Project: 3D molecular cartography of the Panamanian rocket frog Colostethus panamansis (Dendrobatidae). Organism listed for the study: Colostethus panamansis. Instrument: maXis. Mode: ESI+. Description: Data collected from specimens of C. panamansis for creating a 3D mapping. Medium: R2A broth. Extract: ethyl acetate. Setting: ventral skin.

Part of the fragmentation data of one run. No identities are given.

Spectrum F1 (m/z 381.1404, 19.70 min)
m/z	112.075	115.128	121.065	126.089	154.088	163.083	171.129	175.115	177.091	178.084	178.125	180.063	180.099	183.118	194.083	225.157	226.157	234.112	235.117	235.152	239.018	279.173	284.141	291.172	292.133	292.183	296.205	307.184	308.188	310.240	316.186	322.214	323.218	336.227	337.230	379.364
int	15	8	7	17	6	7	9	6	12	14	7	7	7	6	7	21	7	39	12	8	6	21	6	57	6	8	7	6	6	7	6	8	7	100	11	7

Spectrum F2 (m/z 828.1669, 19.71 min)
m/z	103.072	117.069	117.092	121.106	137.057	140.074	141.055	155.069	173.153	174.165	175.115	175.132	177.093	185.079	185.142	233.085	233.174	251.137	251.185	271.115	288.144	330.187	362.327	425.321	462.010	482.370	483.283	489.323	540.411	556.015	616.556	650.601	734.391	791.613	825.358	826.362
int	28	26	74	24	41	27	23	23	100	28	37	35	27	29	22	22	46	45	20	23	21	41	26	25	25	22	21	23	21	27	20	89	23	21	23	22

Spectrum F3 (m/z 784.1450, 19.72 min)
m/z	97.020	119.087	143.069	159.123	169.087	173.058	184.098	185.082	215.123	229.105	237.103	243.056	249.123	252.265	262.248	263.256	263.297	276.231	286.162	287.170	295.151	298.132	337.100	381.132	400.084	403.980	554.006	556.003	578.515	602.571	690.176	730.174	740.981	780.560	781.395	781.541
int	45	34	30	44	31	31	30	41	34	86	35	32	36	34	100	31	31	31	53	45	34	31	57	31	38	38	32	52	34	40	32	34	37	46	41	54

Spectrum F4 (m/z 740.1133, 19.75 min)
m/z	95.085	99.081	118.049	141.052	160.099	162.994	173.153	177.164	221.113	231.137	242.141	243.162	245.227	250.250	251.002	257.159	262.252	275.109	278.188	279.112	309.153	327.006	339.283	342.300	353.158	357.079	364.267	364.321	365.144	423.239	429.201	535.032	572.438	609.517	692.507	737.494
int	93	77	49	100	55	49	76	57	58	52	87	56	80	51	57	50	99	70	56	49	61	65	59	61	62	49	48	49	73	53	57	56	61	51	66	56

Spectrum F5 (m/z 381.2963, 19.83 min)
m/z	112.073	126.091	130.139	135.082	149.050	162.103	166.086	177.058	178.087	180.102	193.082	206.112	207.052	208.120	223.128	225.115	225.156	233.136	234.112	235.143	236.120	251.037	252.055	263.180	265.150	277.175	279.168	291.171	292.174	293.185	294.952	318.226	319.225	322.215	336.228	337.231
int	9	14	8	8	7	7	8	8	11	20	8	11	7	8	8	12	10	9	29	16	24	11	11	15	9	9	20	100	15	19	7	11	9	8	83	16

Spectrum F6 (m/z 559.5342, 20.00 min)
m/z	178.068	182.117	216.921	217.081	223.061	225.043	226.043	232.973	271.119	273.133	277.152	283.184	285.018	287.017	300.290	301.070	303.055	309.170	325.159	351.038	357.145	358.032	358.075	358.165	366.150	376.068	390.246	487.301	499.314	515.400	517.279	542.851	557.367	557.433	557.478	557.508
int	40	38	100	38	38	49	80	45	34	39	48	47	38	53	34	54	59	34	35	41	54	52	53	45	41	36	43	42	42	36	54	34	43	42	40	49

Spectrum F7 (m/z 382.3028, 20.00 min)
m/z	102.092	112.077	126.090	149.059	152.071	164.105	166.087	178.087	179.126	180.102	182.118	184.979	194.088	205.041	206.118	207.118	208.129	225.164	232.845	234.113	235.118	235.145	241.114	263.178	277.133	279.164	280.173	291.170	292.173	292.223	298.155	320.233	322.207	336.230	337.230	380.258
int	8	7	18	13	7	7	7	14	7	24	13	7	6	7	20	8	11	10	7	35	9	11	8	10	7	8	7	78	35	8	6	7	10	100	35	7

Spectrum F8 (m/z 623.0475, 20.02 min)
m/z	204.974	226.952	247.931	248.980	269.934	288.927	289.943	290.929	291.941	292.926	309.958	311.949	331.951	337.104	338.105	351.958	352.942	353.952	373.960	393.970	394.974	411.990	413.981	414.964	415.977	455.987	457.980	475.996	477.988	478.988	540.005	541.004	558.019	619.440	620.437	621.413
int	6	5	8	9	6	6	9	6	10	7	5	6	18	6	5	8	8	11	10	31	6	5	13	7	14	24	9	25	55	5	100	11	38	6	5	5

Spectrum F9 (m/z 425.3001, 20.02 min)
m/z	109.102	144.062	164.993	167.107	175.080	189.019	213.116	222.979	237.100	251.136	267.104	275.163	279.145	279.220	287.088	290.974	298.105	298.170	308.078	365.139	367.175	368.240	371.071	382.231	409.280	415.241	419.268	423.044
int	37	44	96	72	60	43	43	44	35	59	35	54	89	45	51	46	56	100	45	71	51	40	44	75	65	37	52	38

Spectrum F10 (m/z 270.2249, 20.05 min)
m/z	113.071	126.092	140.108	141.108	167.120	168.103	169.072	169.108	172.089	173.068	179.114	190.132	197.092	198.112	205.084	207.146	208.152	213.109	225.160	226.141	242.140	249.001	268.181
int	7	5	29	8	56	43	7	8	5	5	15	5	5	7	5	27	9	6	100	21	6	5	5

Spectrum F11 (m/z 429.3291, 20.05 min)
m/z	95.078	103.124	125.096	127.073	135.113	139.029	158.962	159.967	160.118	168.118	181.042	182.122	201.133	206.080	210.148	222.114	226.953	229.052	237.115	245.904	275.170	283.029	298.165	302.100	306.072	308.038	315.127	361.218	364.221	371.156	371.292	382.249	382.289	383.225	388.196	427.303
int	17	18	13	17	17	15	46	15	14	13	13	16	14	14	14	16	15	13	21	15	14	16	67	13	18	16	17	14	24	16	14	18	15	22	13	100

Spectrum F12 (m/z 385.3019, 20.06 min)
m/z	131.006	135.082	140.953	151.077	153.070	173.049	184.891	198.995	203.107	219.172	222.112	271.205	283.163	290.111	294.067	324.193	341.198	382.223	382.282	383.134	383.294
int	36	33	38	36	43	31	39	43	42	56	30	34	40	33	100	30	32	45	34	52	84

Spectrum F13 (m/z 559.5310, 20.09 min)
m/z	123.040	139.074	141.092	148.935	158.962	165.005	184.881	216.924	217.083	218.917	219.063	226.951	227.951	229.082	244.108	246.083	247.060	249.085	251.027	259.056	263.160	304.976	337.109	338.111	355.084	371.021	372.081	375.232	419.975	454.957	461.358	557.461
int	12	12	11	12	100	11	11	58	29	24	11	47	17	15	12	15	11	14	33	10	12	13	17	13	15	12	11	12	12	13	11	12

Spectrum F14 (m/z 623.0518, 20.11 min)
m/z	110.998	131.011	158.965	159.963	204.978	216.923	226.952	233.073	248.984	272.940	287.157	287.950	290.936	329.948	331.944	332.953	337.102	353.962	373.966	393.960	413.977	415.969	455.966	455.992	476.004	477.992	540.003	541.007	542.000	558.010	619.390	619.439	620.363	620.425	620.497	621.407
int	5	5	9	6	9	24	17	5	8	5	6	10	8	6	13	5	9	7	5	10	10	12	6	12	16	62	100	13	7	13	6	6	8	9	7	6

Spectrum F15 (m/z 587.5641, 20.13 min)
m/z	131.005	132.991	147.003	147.082	176.072	200.959	209.005	212.195	216.922	229.002	236.952	248.879	251.029	258.828	276.201	315.020	315.095	317.215	317.250	319.221	323.153	326.882	337.113	343.210	357.153	365.152	379.030	403.290	411.247	443.231	525.283	533.032	554.381	585.589
int	55	50	52	62	53	100	47	62	85	45	55	46	98	59	50	44	51	73	54	51	51	57	54	47	51	53	56	71	44	47	60	71	62	52

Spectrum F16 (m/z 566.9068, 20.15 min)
m/z	129.991	158.964	159.961	164.998	195.100	218.928	226.951	227.946	235.986	243.096	251.134	257.077	266.281	267.100	269.143	275.163	281.294	282.277	283.281	299.309	309.326	310.310	310.348	311.312	312.321	327.330	328.119	335.259	337.105	349.208	362.923	364.119	411.163	429.289	564.604	565.349
int	3	40	6	4	4	4	100	7	4	5	5	5	4	3	4	4	9	49	10	8	11	36	4	11	4	12	3	4	5	4	4	5	4	3	4	11

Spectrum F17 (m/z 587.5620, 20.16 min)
m/z	132.992	133.088	140.908	158.962	164.999	168.100	200.950	206.898	216.919	226.954	228.905	235.101	235.138	235.166	251.029	256.823	256.996	260.962	264.971	272.124	275.095	337.100	347.028	365.167	369.118	382.942	391.217	408.915	413.179	432.164	450.178	485.043	517.426	533.338	568.371	585.529
int	34	34	33	53	35	27	57	27	38	65	28	35	25	25	100	23	25	25	32	24	26	36	28	35	25	24	26	28	40	33	27	25	29	26	24	24

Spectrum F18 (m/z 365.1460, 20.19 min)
m/z	106.037	127.062	157.027	158.963	163.076	177.057	204.155	213.077	226.949	234.111	247.097	251.027	251.126	264.151	322.213	324.361	363.171	363.290
int	41	41	31	100	22	25	25	33	51	24	26	31	27	23	22	24	42	32

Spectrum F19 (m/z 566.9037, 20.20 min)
m/z	103.013	109.063	135.096	147.006	158.965	159.972	164.996	176.975	177.020	195.091	200.952	221.115	226.952	227.951	228.947	229.085	234.975	241.176	243.080	282.281	294.941	300.309	303.145	309.324	310.313	311.317	325.058	327.333	338.103	362.921	371.095	410.738	499.059	501.138	549.000	565.350
int	2	2	3	2	71	2	2	2	2	2	3	3	100	6	2	2	3	2	2	25	2	4	2	4	35	9	2	8	3	5	2	3	2	3	2	2

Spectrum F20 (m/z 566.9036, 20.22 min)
m/z	135.003	158.963	159.968	162.048	216.926	221.111	226.952	227.958	233.109	240.970	251.022	269.107	271.103	281.292	282.278	283.287	284.287	294.952	299.301	300.313	309.330	310.311	311.317	327.341	362.929	363.928	365.138	371.222	426.912	430.285	472.814	478.202
int	2	60	2	2	2	2	100	7	2	2	2	1	2	2	30	4	2	2	3	2	6	17	8	4	4	2	1	2	2	2	2	2

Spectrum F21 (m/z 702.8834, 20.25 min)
m/z	158.964	161.026	200.953	218.920	226.951	227.959	228.959	294.941	295.030	337.099	362.923	365.140	430.915	658.528	698.471	698.992	699.498	699.583	700.003	700.097	700.432	700.622	700.780	701.080	701.126
int	19	1	1	1	100	1	2	4	1	1	14	1	7	1	1	7	6	1	2	3	2	1	1	1	1

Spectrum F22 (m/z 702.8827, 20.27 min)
m/z	158.963	226.951	227.957	228.954	294.938	362.929	363.855	430.913	431.915	498.908	564.974	698.989	699.492	699.992	700.489
int	17	100	2	2	8	11	1	5	2	1	1	6	10	4	2

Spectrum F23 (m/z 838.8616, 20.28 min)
m/z	103.013	156.987	158.966	159.023	159.968	185.130	200.953	226.951	227.945	228.957	251.040	265.160	273.136	294.939	295.943	296.959	301.210	311.301	336.933	352.897	362.926	377.234	416.992	420.894	430.075	430.915	431.923	498.900	513.228	566.893	634.898	685.445	768.767	789.984	835.917	836.626
int	1	1	7	1	1	1	3	100	2	2	1	1	1	12	2	1	1	2	1	2	41	3	1	2	1	28	4	6	2	6	2	1	1	1	1	3

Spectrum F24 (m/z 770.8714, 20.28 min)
m/z	132.989	158.964	163.042	173.152	214.151	216.922	218.915	226.951	227.949	242.923	245.107	251.050	271.001	290.945	294.941	322.226	324.965	336.737	341.005	352.893	362.926	363.931	377.245	420.884	430.914	431.914	432.922	488.873	498.900	513.223	545.400	565.271	566.892	631.289	767.527	767.637
int	1	15	1	1	1	2	1	100	2	1	1	2	1	1	6	1	1	1	1	1	21	1	1	1	15	1	2	2	2	1	1	1	2	1	1	1

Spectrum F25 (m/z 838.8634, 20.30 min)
m/z	158.961	200.952	216.924	226.951	227.956	228.955	263.082	280.109	294.941	319.231	336.937	352.894	360.854	362.926	363.942	364.933	367.033	368.874	377.246	410.859	420.890	430.914	433.909	451.993	490.800	498.905	499.901	502.936	513.219	566.887	587.552	634.871	700.021	761.976	834.856	836.597
int	9	1	2	100	5	2	2	2	8	1	2	2	2	56	1	2	1	1	3	2	3	27	1	1	1	7	2	1	2	4	1	1	2	1	1	2

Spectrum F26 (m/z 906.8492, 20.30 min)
m/z	133.036	158.964	174.940	175.041	216.921	218.922	226.951	227.960	227.988	253.084	284.916	294.939	295.946	296.943	315.144	342.992	343.225	362.926	430.914	431.922	444.219	464.882	467.316	497.025	498.905	512.955	513.222	566.890	587.543	588.559	704.987	745.511	757.785	828.768	873.122	904.629
int	2	13	6	3	8	5	100	7	2	3	3	6	2	2	3	3	2	61	46	6	2	3	3	2	15	2	3	10	2	3	3	2	2	2	3	3

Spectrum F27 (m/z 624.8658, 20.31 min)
m/z	158.963	216.923	218.919	226.952	282.975	289.947	291.945	329.948	331.952	352.897	352.953	353.949	362.925	393.978	413.984	455.987	456.995	457.977	476.003	477.991	540.006	541.005	558.013	621.938	622.030	622.157	623.031
int	6	14	2	17	1	1	1	1	2	2	1	2	1	2	1	3	1	2	2	7	10	2	4	1	100	1	16

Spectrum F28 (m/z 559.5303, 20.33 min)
m/z	119.095	126.052	137.060	139.116	152.128	158.961	159.970	160.974	164.979	177.010	205.087	216.921	218.923	219.921	223.093	226.951	227.955	249.167	284.921	285.040	287.102	288.945	295.193	298.880	309.165	344.863	357.132	423.129	427.177	443.185	457.430	460.424	471.269	515.314	541.416	557.393
int	7	7	11	6	8	30	7	8	5	5	5	62	23	5	5	100	6	5	6	6	5	5	5	7	5	5	7	7	6	6	5	5	5	5	5	5

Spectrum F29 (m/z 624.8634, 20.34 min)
m/z	158.966	216.920	218.919	226.952	265.945	269.936	283.091	287.939	290.930	331.948	352.901	353.956	393.975	413.972	415.974	455.990	475.994	477.991	478.988	496.023	540.005	541.014	558.018	559.030	621.957	622.029	623.035
int	8	9	3	10	2	1	1	1	1	1	1	2	3	4	3	1	2	5	1	1	13	1	3	1	1	100	21

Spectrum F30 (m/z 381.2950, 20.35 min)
m/z	112.075	126.091	126.145	150.058	157.132	166.087	167.086	176.062	178.085	178.120	180.102	182.117	190.122	206.085	206.114	211.146	224.085	225.158	233.128	234.112	235.107	235.144	236.127	237.139	263.138	265.153	279.169	291.170	292.174	293.179	322.215	323.223	336.228	337.234	338.305	379.243
int	26	15	4	4	7	6	4	3	8	8	28	5	3	4	7	4	3	14	4	42	5	4	16	4	9	5	33	100	18	5	15	6	99	16	4	4

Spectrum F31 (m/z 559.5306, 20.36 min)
m/z	96.923	132.986	148.933	149.133	158.966	160.100	165.020	195.098	199.151	216.922	218.920	221.032	226.951	234.942	245.076	249.107	251.036	262.246	268.007	289.064	294.946	333.141	333.192	338.111	352.897	423.167	432.336	462.994	489.303	501.423	514.276	546.204	557.455
int	9	12	8	8	77	13	11	8	10	98	37	10	100	15	8	9	17	9	10	8	8	9	10	8	10	11	11	10	11	8	10	9	8

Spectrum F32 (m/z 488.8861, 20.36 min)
m/z	123.039	133.050	158.963	174.058	175.114	190.081	197.972	216.093	216.923	218.920	219.929	226.952	227.085	227.958	251.040	286.974	289.210	292.207	303.162	328.030	339.125	362.908	365.142	378.198	432.369	433.332	444.350	445.363	446.356	449.005	454.816	486.387	487.094	487.246	487.327	487.358
int	5	6	63	6	5	6	5	6	100	36	6	52	7	5	7	5	5	7	6	6	5	5	6	6	5	5	12	8	17	5	7	5	6	8	30	41

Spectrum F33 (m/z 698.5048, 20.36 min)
m/z	115.114	131.007	133.086	149.021	158.962	174.154	206.890	213.952	216.921	218.918	226.950	233.174	242.922	294.940	295.155	337.123	340.131	352.890	354.893	355.064	357.147	362.923	376.121	377.242	395.207	420.895	430.903	443.182	444.380	497.207	498.967	552.252	560.510	582.974	695.516
int	14	10	13	11	49	27	13	12	33	22	100	12	16	14	12	11	10	11	20	11	11	31	13	12	10	11	17	12	10	15	11	12	12	10	17

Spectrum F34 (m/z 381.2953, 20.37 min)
m/z	103.124	112.077	126.090	149.059	166.085	168.099	178.083	178.121	180.100	182.120	206.086	206.121	208.131	211.144	218.077	225.160	234.113	235.133	236.126	261.168	263.136	263.177	264.141	265.157	275.173	279.172	291.168	292.175	293.185	294.189	306.218	308.240	320.190	336.227	337.233	338.234
int	4	14	9	5	4	4	4	7	17	4	6	10	7	4	5	19	70	4	11	4	9	11	4	7	7	26	89	16	15	5	9	4	5	100	23	8

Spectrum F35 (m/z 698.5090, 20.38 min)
m/z	96.924	140.067	156.046	158.967	173.155	177.096	180.967	209.085	218.920	226.952	231.078	232.898	235.082	242.928	253.290	264.178	298.963	319.197	325.114	337.100	337.235	355.120	357.150	360.919	362.929	369.263	371.230	373.076	380.928	425.244	447.289	471.333	485.357	507.268	568.915	695.384
int	11	15	17	26	37	15	13	11	18	100	11	20	15	14	13	13	12	13	12	12	14	11	19	23	42	15	12	13	13	13	11	12	15	15	12	16

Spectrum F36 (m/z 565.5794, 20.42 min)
m/z	131.007	140.072	158.961	176.045	177.021	197.096	210.093	217.049	222.862	226.952	233.035	251.031	271.087	280.962	281.291	282.237	282.276	282.689	283.282	298.987	299.302	300.313	309.326	310.311	311.311	312.286	327.341	328.341	337.107	360.181	365.137	376.973	447.195	477.201	494.995	546.468
int	5	6	20	5	4	4	4	5	4	39	5	4	4	4	16	4	100	5	20	4	10	5	15	88	21	4	19	11	6	4	6	4	6	7	4	4

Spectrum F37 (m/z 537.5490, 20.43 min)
m/z	102.094	138.063	188.079	216.914	217.082	220.045	226.951	254.263	278.902	281.298	282.034	282.239	282.279	283.285	299.306	300.311	323.026	331.233	332.073	354.974	358.074	360.177	367.286	372.143	389.247	393.052	394.986	400.983	402.006	435.820	463.202	500.295	518.281	535.287	535.516	537.550
int	3	3	3	2	3	3	3	3	3	15	3	3	100	13	21	4	3	4	3	2	3	3	3	3	4	3	3	3	3	3	3	3	3	4	3	3

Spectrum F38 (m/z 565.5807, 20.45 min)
m/z	116.001	158.961	159.985	178.885	183.103	226.954	227.943	236.142	278.931	281.297	282.279	282.956	283.282	299.035	299.302	300.306	309.326	310.310	311.311	313.314	321.002	327.335	335.179	349.161	365.016	370.996	453.982	454.763	478.336	495.991	497.231	513.750	517.244	523.060	547.860	563.404
int	8	7	6	8	8	6	7	7	7	12	100	6	24	8	12	13	19	100	23	6	7	25	6	9	7	7	6	6	8	6	6	7	6	8	6	9

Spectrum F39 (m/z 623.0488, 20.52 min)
m/z	287.945	289.944	331.954	351.961	353.959	373.964	393.970	411.986	413.977	415.976	455.987	457.981	475.994	477.990	540.004	541.010	558.014	559.015
int	5	4	10	7	9	6	22	4	15	13	19	6	20	38	100	12	37	5

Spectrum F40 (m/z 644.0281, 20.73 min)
m/z	179.095	249.109	292.913	297.195	300.018	325.034	358.856	358.957	370.973	381.031	385.031	389.033	391.088	397.963	406.914	437.815	450.342	453.827	459.923	466.776	472.726	473.730	490.716	502.910	509.243	524.755	527.856	540.009	541.880	558.679	561.688	573.781	589.341	593.382	596.193	602.021
int	35	38	31	32	28	40	27	39	29	28	34	36	26	34	36	24	26	27	27	26	33	25	25	25	34	27	28	25	29	30	24	24	26	29	35	100

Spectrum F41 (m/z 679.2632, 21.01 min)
m/z	163.072	179.002	252.904	269.943	337.103	338.112	339.109	358.998	365.135	366.140	383.086	413.766	420.997	446.838	454.028	468.809	490.026	494.735	494.787	496.273	509.761	514.820	531.976	537.359	538.924	544.826	560.157	580.885	592.892	598.823	601.683	615.633	622.030	632.759
int	8	7	6	8	93	17	7	5	100	19	7	6	6	5	6	9	7	6	6	9	6	8	7	8	8	8	7	8	6	8	7	6	15	6

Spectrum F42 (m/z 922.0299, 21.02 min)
m/z	217.858	305.241	321.258	331.840	356.013	496.848	506.838	527.640	540.044	552.475	553.854	580.986	611.946	621.945	622.029	702.626	709.455	736.571	739.699	781.108	798.610	800.808	830.608	831.484
int	78	49	57	71	57	97	62	51	56	70	74	79	46	71	100	62	47	49	88	47	46	49	47	55
